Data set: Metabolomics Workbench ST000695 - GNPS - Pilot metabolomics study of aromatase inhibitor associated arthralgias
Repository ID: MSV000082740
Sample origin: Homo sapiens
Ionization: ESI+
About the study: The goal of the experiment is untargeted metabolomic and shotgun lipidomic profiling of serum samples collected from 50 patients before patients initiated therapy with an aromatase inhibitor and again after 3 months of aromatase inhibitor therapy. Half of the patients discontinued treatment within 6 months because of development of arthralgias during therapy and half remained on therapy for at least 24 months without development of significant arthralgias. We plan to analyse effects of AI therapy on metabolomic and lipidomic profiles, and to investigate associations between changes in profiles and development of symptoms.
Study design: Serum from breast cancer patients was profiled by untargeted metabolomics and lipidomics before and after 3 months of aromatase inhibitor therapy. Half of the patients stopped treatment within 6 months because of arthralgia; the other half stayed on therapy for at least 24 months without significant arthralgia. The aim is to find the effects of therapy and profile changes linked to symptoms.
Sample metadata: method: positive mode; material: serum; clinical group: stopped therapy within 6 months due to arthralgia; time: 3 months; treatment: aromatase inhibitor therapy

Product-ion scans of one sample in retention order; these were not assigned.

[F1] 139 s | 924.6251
[
394.3559; 10000
377.3285; 7217
195.1238; 3137
531.2729; 810
411.0450; 611
668.2670; 389
133.0832; 232
]

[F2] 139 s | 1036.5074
[
531.2728; 10000
548.2991; 4824
1036.5072; 4771
397.2004; 1135
119.0845; 558
307.1183; 340
263.1243; 331
279.1307; 273
547.2585; 232
]

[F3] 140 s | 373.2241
[
295.1965; 10000
373.2232; 7861
313.2094; 7158
355.2144; 4465
356.1163; 2722
320.3032; 1936
338.3172; 1492
315.1641; 1281
315.1743; 960
264.2463; 879
121.1005; 595
263.2332; 293
]

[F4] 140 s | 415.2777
[
295.1942; 10000
313.2052; 3613
355.2157; 2319
415.2825; 1941
373.2280; 837
331.2142; 386
119.0853; 365
]

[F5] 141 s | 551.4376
[
534.2881; 10000
295.1943; 9033
551.4351; 8691
313.2031; 5659
119.0867; 1847
120.0894; 1166
238.1636; 635
491.2276; 539
233.9868; 515
331.2203; 472
133.0667; 469
237.1662; 449
309.1308; 395
310.1416; 330
]

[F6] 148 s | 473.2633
[
473.2617; 10000
195.0340; 2236
59.0633; 2153
279.0920; 1115
279.1051; 991
116.9667; 481
195.0533; 373
442.2727; 187
116.9733; 96
]

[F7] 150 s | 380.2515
[
339.1824; 10000
321.2100; 3008
380.2555; 2971
185.0119; 2157
170.9927; 2032
337.1751; 1199
199.0288; 1125
156.9801; 1052
227.0560; 984
322.2172; 781
213.0439; 741
339.2293; 601
363.3080; 553
327.2349; 525
]

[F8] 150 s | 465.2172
[
235.1476; 10000
331.1470; 7842
220.1233; 4573
237.1641; 2881
313.1385; 2159
465.2201; 1675
223.1437; 1456
345.1717; 1443
225.0718; 1082
119.0861; 545
236.1434; 511
131.0875; 508
208.1200; 480
197.0790; 467
]

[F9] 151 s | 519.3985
[
519.3965; 10000
484.3687; 1383
239.1624; 634
483.3869; 518
314.2815; 478
460.2327; 361
399.1957; 269
227.1298; 254
313.2839; 238
171.0999; 220
460.2546; 217
265.1949; 164
303.2275; 156
460.2773; 144
]

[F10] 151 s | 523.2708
[
523.2679; 10000
403.2133; 4535
59.0626; 1607
184.0747; 1542
463.2134; 1379
505.4263; 1303
481.2300; 703
505.3391; 686
469.4099; 595
235.1496; 491
506.3611; 446
505.4426; 343
175.1454; 303
465.2092; 296
]

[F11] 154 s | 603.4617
[
321.2093; 10000
603.4654; 7944
339.2213; 3350
357.2346; 311
321.2666; 282
]

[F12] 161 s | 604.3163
[
604.3124; 10000
321.2097; 1006
340.2227; 845
546.3471; 831
322.2057; 462
531.2843; 323
602.3783; 275
395.1880; 223
487.2756; 206
397.2936; 168
339.2204; 155
587.4141; 136
321.1894; 109
531.2518; 65
]
